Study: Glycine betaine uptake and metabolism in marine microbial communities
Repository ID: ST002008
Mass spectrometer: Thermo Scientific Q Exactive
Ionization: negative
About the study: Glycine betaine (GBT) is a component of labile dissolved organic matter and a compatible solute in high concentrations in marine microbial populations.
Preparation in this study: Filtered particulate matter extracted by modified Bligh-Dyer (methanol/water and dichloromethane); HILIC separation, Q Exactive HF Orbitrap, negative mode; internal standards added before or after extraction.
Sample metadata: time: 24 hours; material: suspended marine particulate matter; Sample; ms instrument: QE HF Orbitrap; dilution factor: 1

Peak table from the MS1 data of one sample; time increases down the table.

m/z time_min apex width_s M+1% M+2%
228.092 0.64 1.7e5 7 - -
130.040 0.66 4.1e5 12 - -
90.970 0.66 1.1e5 9 - -
80.916 0.66 1.1e5 7 - -
178.902 0.67 2.2e5 49 - -
105.045 0.69 5.6e5 12 - -
134.035 0.69 5.5e5 8 - -
131.035 0.69 5.4e5 10 - -
121.051 0.69 5.3e5 5 - -
133.051 0.69 5.2e5 8 - -
111.055 0.69 4.4e5 13 - -
147.067 0.69 4.3e5 7 - -
157.051 0.69 4.2e5 7 - -
110.035 0.69 3.8e5 7 - -
108.056 0.69 3.3e5 7 - -
162.067 0.69 2.8e5 11 - -
134.072 0.69 2.8e5 10 - -
228.089 0.69 2.7e5 6 - -
122.035 0.69 2.6e5 13 - -
146.072 0.69 2.5e5 12 - -
172.062 0.69 2.2e5 11 - -
96.056 0.69 2.1e5 11 - -
135.067 0.69 2.1e5 10 - -
189.078 0.69 1.9e5 10 - -
200.094 0.69 1.8e5 4 - -
161.083 0.69 1.7e5 9 - -
161.046 0.69 1.6e5 6 - -
184.062 0.69 1.4e5 6 - -
135.056 0.69 1.2e5 6 - -
119.024 0.69 9.8e4 6 - -
160.051 0.69 9.0e4 10 - -
173.083 0.70 2.5e5 8 - -
61.010 0.70 1.8e5 7 - -
99.019 0.73 3.8e5 6 - -
144.056 0.73 2.0e5 13 - -
198.078 0.73 1.8e5 12 - -
163.062 0.75 5.4e5 11 - -
150.067 0.75 5.3e5 4 - -
123.055 0.75 4.7e5 9 - -
124.051 0.75 4.5e5 10 - -
177.078 0.75 3.0e5 11 - -
175.062 0.75 2.3e5 11 - -
74.993 0.75 1.6e5 41 - -
203.094 0.75 1.5e5 8 - -
202.073 0.75 1.4e5 15 - -
325.185 0.75 1.3e5 22 - -
88.003 0.75 1.2e5 15 - -
60.979 0.77 2.2e5 15 - -
187.062 0.77 1.1e5 13 - -
60.870 0.80 5.6e5 18 - -
61.027 0.81 3.1e5 28 - -
244.875 0.81 1.4e5 26 - -
146.024 0.81 1.2e5 11 - -
228.084 0.83 2.0e5 12 - -
60.974 0.83 1.8e5 12 - -
80.011 0.84 2.0e5 41 - -
100.003 0.86 1.0e5 9 - -
61.007 0.88 2.0e5 10 - -
146.965 0.88 1.1e5 7 - -
123.055 0.89 6.6e5 5 - -
95.024 0.89 6.2e5 6 - -
110.035 0.89 5.9e5 5 - -
111.055 0.89 5.7e5 7 - -
124.051 0.89 4.7e5 4 - -
138.067 0.89 4.2e5 6 - -
162.078 0.89 3.5e5 10 - -
97.040 0.89 3.3e5 15 - -
61.026 0.89 3.0e5 12 - -
60.957 0.89 2.7e5 13 - -
173.046 0.89 2.4e5 9 - -
111.019 0.89 2.0e5 7 - -
239.106 0.91 1.1e5 7 - -
102.055 0.92 1.2e5 7 - -
157.012 0.95 1.2e5 15 - -
228.078 0.97 2.1e5 10 - -
90.970 1.00 1.1e5 7 - -
96.969 1.02 1.1e5 24 - -
188.939 1.07 2.0e5 17 - -
195.905 1.07 9.2e4 6 - -
148.051 1.08 3.9e5 5 - -
60.870 1.11 4.9e5 8 - -
228.071 1.13 2.8e5 15 - -
189.078 1.13 2.4e5 8 - -
128.034 1.14 1.2e5 14 - -
96.008 1.18 1.6e5 18 - -
311.169 1.18 1.3e5 19 - -
61.017 1.19 3.8e5 6 - -
227.202 1.21 1.4e5 38 - -
61.036 1.22 4.0e5 94 - -
108.056 1.22 1.4e5 7 - -
92.049 1.25 1.7e5 24 - -
61.027 1.27 3.2e5 26 - -
87.008 1.27 1.6e5 64 - -
102.055 1.29 1.4e5 20 - -
95.979 1.30 1.0e5 12 - -
92.024 1.32 6.5e5 9 - -
145.051 1.32 6.2e5 11 - -
74.024 1.32 2.1e5 13 - -
146.072 1.32 2.0e5 9 - -
228.065 1.33 1.8e5 18 - -
